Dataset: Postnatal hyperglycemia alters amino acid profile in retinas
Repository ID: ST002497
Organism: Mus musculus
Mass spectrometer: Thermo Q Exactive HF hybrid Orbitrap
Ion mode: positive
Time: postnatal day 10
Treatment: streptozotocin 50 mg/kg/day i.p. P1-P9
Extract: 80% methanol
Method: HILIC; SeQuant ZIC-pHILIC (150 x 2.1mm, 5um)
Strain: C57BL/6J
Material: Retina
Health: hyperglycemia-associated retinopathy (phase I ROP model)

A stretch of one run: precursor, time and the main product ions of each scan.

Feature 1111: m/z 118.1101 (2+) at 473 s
strong (>30%): 58.0659 59.0737

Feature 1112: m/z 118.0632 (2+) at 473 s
strong (>30%): 58.0659 59.0737

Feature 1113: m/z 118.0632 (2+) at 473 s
strong (>30%): 58.0659 59.0737

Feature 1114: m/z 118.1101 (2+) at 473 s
strong (>30%): 58.0659 59.0737

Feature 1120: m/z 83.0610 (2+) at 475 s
strong (>30%): 50.6211 67.9018 83.0611 88.3535 89.0653 89.2784

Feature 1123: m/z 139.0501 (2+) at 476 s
strong (>30%): 92.1108 139.0503
medium (5-30%): 74.0874 93.0453 95.0610 121.0399
weak (<5%): 62.0730 66.0347 68.0502

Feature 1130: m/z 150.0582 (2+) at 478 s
strong (>30%): 56.0503 61.0114 104.0533 133.0319
medium (5-30%): 74.0244 74.0608 87.0269 102.0555 150.0585
weak (<5%): 84.0450 85.0290 105.0373

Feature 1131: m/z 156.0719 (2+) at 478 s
strong (>30%): 60.0574 63.0181 109.0637 138.0486
medium (5-30%): 77.0281 78.0678 91.0404 107.0659 156.0721
weak (<5%): 89.0422 89.0554 110.0716

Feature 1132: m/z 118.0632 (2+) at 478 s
strong (>30%): 58.0659 59.0737

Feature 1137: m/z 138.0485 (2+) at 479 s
strong (>30%): 63.0182 91.0404 138.0486
medium (5-30%): 60.0443 61.0024 75.0133 76.9970 89.0245 89.0421 91.1072 108.0103
weak (<5%): 57.0525 78.0368 94.0654 107.2431 109.0499 111.0389 120.0387

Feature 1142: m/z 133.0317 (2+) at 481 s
strong (>30%): 61.0114 87.0269 133.0320
medium (5-30%): 58.9958 85.0113 85.0291 87.1003 105.0010 105.0373
weak (<5%): 53.0393 57.0342 59.9672 72.0034 74.9905 75.0272 77.0061 86.0970 91.0217

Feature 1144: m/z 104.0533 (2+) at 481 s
strong (>30%): 56.0503 61.0114
weak (<5%): 57.0343 58.0658 58.5240 60.9849 86.0605 90.8400 100.5284 115.4015 124.2633

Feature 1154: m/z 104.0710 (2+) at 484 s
strong (>30%): 56.0502 61.0114
weak (<5%): 57.0342 86.0606 104.0704

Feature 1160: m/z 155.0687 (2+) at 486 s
strong (>30%): 59.0540 60.0573 63.0181 108.0603 137.0453
medium (5-30%): 59.0602 62.0148 77.0642 88.3560 88.3620 106.0622 109.0636 138.0487 155.0695
weak (<5%): 50.7408 51.6784 62.1602 90.0367

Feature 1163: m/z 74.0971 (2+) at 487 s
strong (>30%): 74.0971
weak (<5%): 56.0500 57.0707

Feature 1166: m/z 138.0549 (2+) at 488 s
strong (>30%): 63.0181 91.0403 138.0560
medium (5-30%): 61.0023 89.0422 92.0500 94.0658 110.0602
weak (<5%): 57.0527 60.0442 65.0394 67.0549 75.0135 89.0247 93.0575 96.0448 108.0107 109.0507

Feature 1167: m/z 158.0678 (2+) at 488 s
strong (>30%): 60.0573 65.0139 111.0596 140.0442
medium (5-30%): 63.0182 77.0283 78.0682 107.0658 112.0593 158.0678
weak (<5%): 57.7399 98.9974 113.9824

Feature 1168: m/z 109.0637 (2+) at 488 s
strong (>30%): 60.0574 63.0181
weak (<5%): 65.8501 68.3417 74.0029 100.5336 114.1103

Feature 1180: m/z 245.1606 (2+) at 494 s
strong (>30%): 245.1611
medium (5-30%): 70.0659 71.0611 112.0510 113.0549 115.0872 157.0971 158.0814 175.1080 214.1189
weak (<5%): 71.0498 72.0816 74.0243 116.0710 127.0867 172.1081 203.1499 214.5382

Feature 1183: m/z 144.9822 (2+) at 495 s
strong (>30%): 62.9298 121.9665
medium (5-30%): 144.9823
weak (<5%): 52.4701 58.3768 75.0421 78.2664 103.9562 141.5722 141.7173 157.0725

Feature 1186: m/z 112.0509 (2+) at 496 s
strong (>30%): 112.0509
medium (5-30%): 69.0455 95.0245
weak (<5%): 52.0190 64.9028 67.0297 68.0138 94.0406 95.0612

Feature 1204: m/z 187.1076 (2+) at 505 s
strong (>30%): 70.0658
medium (5-30%): 187.1079
weak (<5%): 88.0221 112.9999

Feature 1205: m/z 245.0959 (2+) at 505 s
strong (>30%): 70.0658 71.0611 112.0509 113.0546 157.0971 158.0813
medium (5-30%): 71.0497 72.0815 74.0243 95.0246 113.0479 115.0869 116.0707 172.1080 175.1077 203.1503 214.1185 216.2524

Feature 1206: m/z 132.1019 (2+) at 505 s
strong (>30%): 86.0971 87.0447 114.0914 132.1022
medium (5-30%): 69.0340 90.5061

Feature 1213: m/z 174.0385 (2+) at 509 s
strong (>30%): 174.0387
medium (5-30%): 115.0757
weak (<5%): 50.8526 58.4236 66.0431 70.1836 71.0499 85.5367 87.9785 88.3528 113.7215 154.6946 186.9312

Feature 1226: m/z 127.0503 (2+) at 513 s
strong (>30%): 81.0454
medium (5-30%): 127.0505
weak (<5%): 54.0346 84.0813 85.0515 99.0560

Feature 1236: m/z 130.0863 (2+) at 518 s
strong (>30%): 84.0814
medium (5-30%): 74.0970 130.0866
weak (<5%): 53.6940 56.0502 57.0706 64.7458 87.8517 88.4457 97.2118 132.8648

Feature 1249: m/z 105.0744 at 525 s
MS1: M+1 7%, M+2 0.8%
strong (>30%): 58.0660 59.0693
medium (5-30%): 105.0744
weak (<5%): 59.0247 67.0902 80.1015

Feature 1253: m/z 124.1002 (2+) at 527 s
strong (>30%): 77.0920
medium (5-30%): 59.0684
weak (<5%): 52.4101 62.6585 68.3478 69.0754 83.0611 88.3559 100.5301

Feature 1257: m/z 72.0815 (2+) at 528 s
strong (>30%): 55.0550 72.0815
medium (5-30%): 57.0581
weak (<5%): 53.0392 56.0504

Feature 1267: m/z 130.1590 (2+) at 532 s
strong (>30%): 84.0814
medium (5-30%): 130.1592
weak (<5%): 56.0502 57.0708 74.0972

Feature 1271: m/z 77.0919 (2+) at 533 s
strong (>30%): 59.0684 77.0919
medium (5-30%): 61.0652
weak (<5%): 57.0528 60.0574

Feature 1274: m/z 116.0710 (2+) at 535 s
strong (>30%): 70.0659
medium (5-30%): 116.0710

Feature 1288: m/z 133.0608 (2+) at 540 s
strong (>30%): 72.0451 73.0402 90.0557 115.0508
medium (5-30%): 70.9070 73.8812 78.2656 116.3780

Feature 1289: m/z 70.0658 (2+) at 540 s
strong (>30%): 70.0658
weak (<5%): 68.0502

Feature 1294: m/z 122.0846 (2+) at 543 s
strong (>30%): 75.0763
medium (5-30%): 122.0847

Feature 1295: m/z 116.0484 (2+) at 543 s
strong (>30%): 70.0659

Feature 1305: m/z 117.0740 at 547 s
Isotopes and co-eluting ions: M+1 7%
strong (>30%): 71.0692
medium (5-30%): 70.0659 117.0745

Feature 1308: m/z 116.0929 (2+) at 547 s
strong (>30%): 70.0658

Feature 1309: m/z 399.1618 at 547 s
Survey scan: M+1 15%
strong (>30%): 152.0568 212.1490 284.0985
medium (5-30%): 135.0301 153.0404
weak (<5%): 60.9784 100.9934 197.8654

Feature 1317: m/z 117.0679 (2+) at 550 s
strong (>30%): 71.0691
medium (5-30%): 70.0658

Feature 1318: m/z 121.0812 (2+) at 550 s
strong (>30%): 74.0728
medium (5-30%): 74.0790 75.0763 121.0809
weak (<5%): 117.4442 129.1718

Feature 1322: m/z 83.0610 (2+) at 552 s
strong (>30%): 52.5908 83.0610

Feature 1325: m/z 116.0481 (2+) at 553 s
strong (>30%): 70.0659

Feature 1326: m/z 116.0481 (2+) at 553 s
strong (>30%): 70.0659

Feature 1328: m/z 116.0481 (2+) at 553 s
strong (>30%): 70.0658

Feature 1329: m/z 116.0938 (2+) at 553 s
strong (>30%): 70.0659

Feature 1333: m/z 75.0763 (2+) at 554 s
strong (>30%): 75.0763
weak (<5%): 73.0606

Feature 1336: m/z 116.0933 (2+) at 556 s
strong (>30%): 70.0659

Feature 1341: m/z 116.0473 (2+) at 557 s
strong (>30%): 70.0659

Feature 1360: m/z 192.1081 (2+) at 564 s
strong (>30%): 98.0782 145.0996 174.0849
medium (5-30%): 101.0698 127.0762 130.0677 156.0744 192.1083
weak (<5%): 57.0528 70.0559 83.0592 111.0653 111.0818 114.0731

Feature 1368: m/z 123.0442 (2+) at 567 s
strong (>30%): 95.0497 123.0445
medium (5-30%): 53.0394 77.0391 105.0452
weak (<5%): 51.0236 67.0550 80.0502 88.3543

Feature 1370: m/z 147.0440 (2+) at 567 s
strong (>30%): 91.0549 119.0496 147.0444
medium (5-30%): 64.9280 65.0395 101.0795 103.0547 123.9644
weak (<5%): 53.2278 63.1548 65.0428 77.6609 100.0761 133.4322 133.8367 135.2319

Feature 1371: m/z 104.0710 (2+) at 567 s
strong (>30%): 58.0659
medium (5-30%): 57.0343 86.0606 104.0711
weak (<5%): 74.1795 75.8557

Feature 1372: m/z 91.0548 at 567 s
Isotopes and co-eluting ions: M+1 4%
strong (>30%): 91.0549
medium (5-30%): 65.0393
weak (<5%): 51.2904 59.5238 62.1440 76.3709

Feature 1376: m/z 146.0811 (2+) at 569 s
strong (>30%): 100.0762 146.0814
medium (5-30%): 60.0815 82.0661 87.0447
weak (<5%): 72.0817 77.4997 84.0814 128.0710 133.8429 143.9765

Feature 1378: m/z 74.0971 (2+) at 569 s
strong (>30%): 74.0971
weak (<5%): 84.9908

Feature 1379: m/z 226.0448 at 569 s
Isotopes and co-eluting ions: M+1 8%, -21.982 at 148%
strong (>30%): 226.0452
medium (5-30%): 215.0509
weak (<5%): 51.9215 51.9520 117.9872 155.0427 157.0807 198.1104 215.0754

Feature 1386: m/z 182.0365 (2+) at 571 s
strong (>30%): 91.0548 136.0758 165.0547
medium (5-30%): 95.0497 119.0494 123.0443 147.0441
weak (<5%): 53.0394 65.0394 77.0390 107.0497

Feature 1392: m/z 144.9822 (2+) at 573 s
strong (>30%): 62.9299 98.0783 121.9666 127.0764
medium (5-30%): 70.0561 114.0734 144.9815
weak (<5%): 56.5479 69.3017 72.5478 84.2812 131.9359 159.9151
